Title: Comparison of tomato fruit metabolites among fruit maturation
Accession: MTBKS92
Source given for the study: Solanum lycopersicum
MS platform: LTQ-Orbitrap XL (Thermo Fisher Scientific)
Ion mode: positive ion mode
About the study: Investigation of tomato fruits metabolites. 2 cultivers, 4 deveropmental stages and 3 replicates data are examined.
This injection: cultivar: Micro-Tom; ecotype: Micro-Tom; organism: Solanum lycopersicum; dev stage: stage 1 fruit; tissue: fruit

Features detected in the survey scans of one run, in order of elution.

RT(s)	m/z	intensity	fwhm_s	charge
2637	1140.655	4.6e4	1036	-
2637	302.305	3.1e4	20	-
2639	235.175	3.4e4	38	-
2653	520.340	1.4e5	14	1
2655	237.187	4.3e4	2517	-
2657	235.175	5.1e4	24	-
2659	102.091	2.7e5	26	-
2661	200.201	3.1e4	20	-
2663	616.177	8.8e4	30	-
2665	235.176	5.2e4	28	-
2671	536.758	3.3e4	12	-
2671	617.180	3.0e4	28	-
2679	235.184	6.0e4	86	-
2683	478.293	7.2e4	14	1
2683	378.045	2.8e4	56	-
2701	520.340	1.7e5	14	1
2709	235.175	3.7e4	62	-
2713	102.091	2.6e5	46	-
2731	609.296	2.8e4	60	-
2733	609.264	2.9e4	34	-
2743	102.091	2.5e5	18	-
2743	235.187	2.8e4	20	-
2745	536.758	3.8e4	16	-
2763	280.263	3.6e4	28	1
2775	235.184	5.4e4	80	-
2775	235.186	4.5e4	16	-
2775	350.305	4.1e4	22	1
2779	454.293	5.2e4	16	1
2779	235.175	3.3e4	14	-
2789	626.279	4.2e4	2731	-
2799	609.296	3.1e4	40	-
2801	496.340	1.7e5	16	1
2805	378.044	3.1e4	54	-
2817	251.201	5.6e4	44	-
2827	236.178	2.9e4	637	-
2831	235.176	6.0e4	34	-
2831	378.045	3.0e4	28	-
2833	226.217	1.0e5	18	1
2833	451.288	7.7e4	40	-
2845	102.091	2.8e5	81	-
2845	608.268	1.2e5	1816	-
2861	378.044	2.7e4	24	-
2863	1101.696	2.5e5	2687	1
2863	1119.726	1.8e5	2452	-
2863	609.296	3.0e4	20	-
2871	235.176	4.2e4	44	-
2878	368.316	3.3e4	18	-
2888	102.091	2.4e5	26	-
2917	235.176	5.0e4	28	-
2943	843.454	3.8e4	1044	-
2957	102.091	2.4e5	117	-
2971	1103.703	5.9e4	2523	-
3013	235.175	4.4e4	60	-
3015	235.186	4.1e4	20	-
3023	609.300	2.9e4	18	-
3035	235.176	5.1e4	8	-
3035	235.176	3.3e4	20	-
3039	225.091	3.2e4	22	-
3039	235.188	3.0e4	45	-
3053	235.175	5.5e4	32	-
3063	682.401	1.0e5	16	1
3065	247.118	9.8e4	18	1
3070	372.347	3.0e4	18	1
3072	355.284	3.9e4	26	-
3080	235.184	5.9e4	117	-
3094	235.175	4.1e4	28	-
3112	147.031	7.8e4	2260	-
3118	235.176	5.6e4	22	-
3132	378.044	2.8e4	88	-
3144	149.023	3.5e4	50	-
3144	279.159	3.2e4	58	-
3146	609.265	2.7e4	28	1
3150	235.177	5.4e4	28	-
3152	810.557	2.8e4	24	-
3154	766.531	3.8e4	32	1
3156	389.112	9.0e4	22	1
3160	722.505	4.9e4	30	1
3160	297.082	3.9e4	24	-
3164	678.479	5.1e4	34	1
3170	776.573	3.3e4	26	1
3174	634.452	4.9e4	30	1
3176	732.547	8.4e4	32	1
3180	235.175	4.0e4	34	-
3182	235.176	5.4e4	20	-
3182	235.185	4.4e4	28	-
3182	590.426	4.2e4	32	1
3184	688.521	1.6e5	30	1
3192	644.494	2.5e5	28	1
3192	546.400	3.0e4	30	-
3198	102.091	2.3e5	143	-
3210	327.201	3.5e4	33	-
3211	235.175	4.1e4	23	-
3211	235.186	3.4e4	22	-
3215	451.363	3.7e4	26	1
3215	495.389	3.1e4	29	1
3217	283.175	4.7e4	32	1
3223	407.337	6.1e4	34	1
3225	239.149	4.8e4	30	-
3227	363.310	1.1e5	34	-
3227	195.123	5.3e4	40	-
3227	151.097	4.3e4	40	-
3229	336.311	5.5e4	34	-
3231	319.284	4.6e4	34	1
3233	380.337	1.3e5	32	1
3233	235.184	6.5e4	30	-
3233	235.176	4.9e4	20	-
3233	235.186	4.3e4	18	-
3233	609.296	3.7e4	32	-
3257	504.323	5.7e4	23	1
3261	487.297	4.8e4	25	1
3272	102.091	2.3e5	100	-
3274	235.176	3.7e4	22	-
3284	242.248	3.6e4	42	1
3286	609.298	2.8e4	37	1
3290	235.173	2.8e4	18	-
3296	724.411	2.1e5	20	1
3296	424.363	1.8e5	27	1
3296	407.337	5.9e4	22	1
3296	327.271	3.8e4	292	-
3296	247.118	3.6e4	20	-
3302	380.337	1.2e5	30	1
3302	363.310	1.2e5	32	1
3302	336.311	1.1e5	26	1
3304	319.284	1.1e5	28	1
3318	275.258	3.8e4	30	-
3318	609.299	3.2e4	10	-
3322	254.248	7.6e4	22	1
3324	173.030	3.2e4	1416	-
3326	235.175	4.6e4	8	-
3332	235.184	5.5e4	16	-
3332	235.176	4.2e4	47	-
3357	235.185	5.0e4	60	1
3363	102.091	2.0e5	503	-
3363	336.326	1.0e5	33	1
3365	790.589	1.0e5	38	1
3371	124.015	4.1e4	2064	-
3381	368.316	4.4e4	28	-
3381	685.510	3.3e4	36	1
3395	641.483	5.6e4	36	1
3395	679.439	3.7e4	34	1
3399	415.254	3.1e4	39	1
3404	635.413	4.1e4	44	1
3406	597.457	6.5e4	40	1
3406	369.264	3.1e4	24	1
3407	553.431	8.0e4	36	-
3407	371.227	5.6e4	40	-
3413	386.290	3.0e4	24	1
3414	591.387	5.1e4	49	1
3416	235.184	5.0e4	26	1
3419	263.237	6.4e4	22	1
3419	554.434	2.8e4	32	-
3421	547.360	4.6e4	50	1
3423	327.201	8.9e4	40	-
3424	509.405	9.6e4	38	1
3433	283.175	1.3e5	44	-
3433	465.378	1.2e5	39	-
3433	132.004	7.0e4	2067	-
3435	503.334	5.1e4	38	-
3439	466.382	3.3e4	34	-
3439	443.334	2.8e4	33	1
3441	421.352	2.0e5	37	1
3441	239.149	1.4e5	37	-
3441	459.308	4.2e4	38	-
3446	336.326	2.5e5	26	1
3446	466.410	3.0e4	35	1
3448	133.086	2.9e4	58	-
3453	195.123	1.5e5	42	1
3453	422.384	5.2e4	36	1
3453	235.185	4.6e4	13	-
3457	151.097	1.3e5	44	1
3459	333.300	1.5e5	43	-
3459	235.176	4.3e4	52	-
3463	378.358	4.1e4	41	1
3465	350.326	2.0e5	37	1
3465	235.185	5.6e4	16	-
3465	334.303	3.0e4	35	-
3475	107.070	3.8e4	41	-
3477	268.263	1.1e5	22	1
3479	289.274	3.3e4	31	-
3523	235.174	3.4e4	66	-
3549	805.608	4.1e4	44	1
3553	235.176	4.8e4	41	-
3561	804.604	9.0e4	46	-
3565	699.525	2.9e4	46	-
3567	760.578	2.3e5	45	-
3575	761.582	9.7e4	45	-
3580	235.186	4.7e4	42	-
3580	235.176	4.3e4	28	-
3594	655.499	4.9e4	41	1
3597	693.455	3.3e4	43	-
3605	611.473	6.0e4	46	1
3605	371.227	5.8e4	46	-
3607	415.254	2.9e4	45	-
3610	235.177	5.0e4	38	-
3614	445.120	8.6e4	22	-
3614	464.129	5.3e4	20	-
3614	649.429	4.1e4	52	1
3614	297.082	3.2e4	18	-
3615	480.157	6.9e4	18	1
3617	463.130	1.9e5	22	1
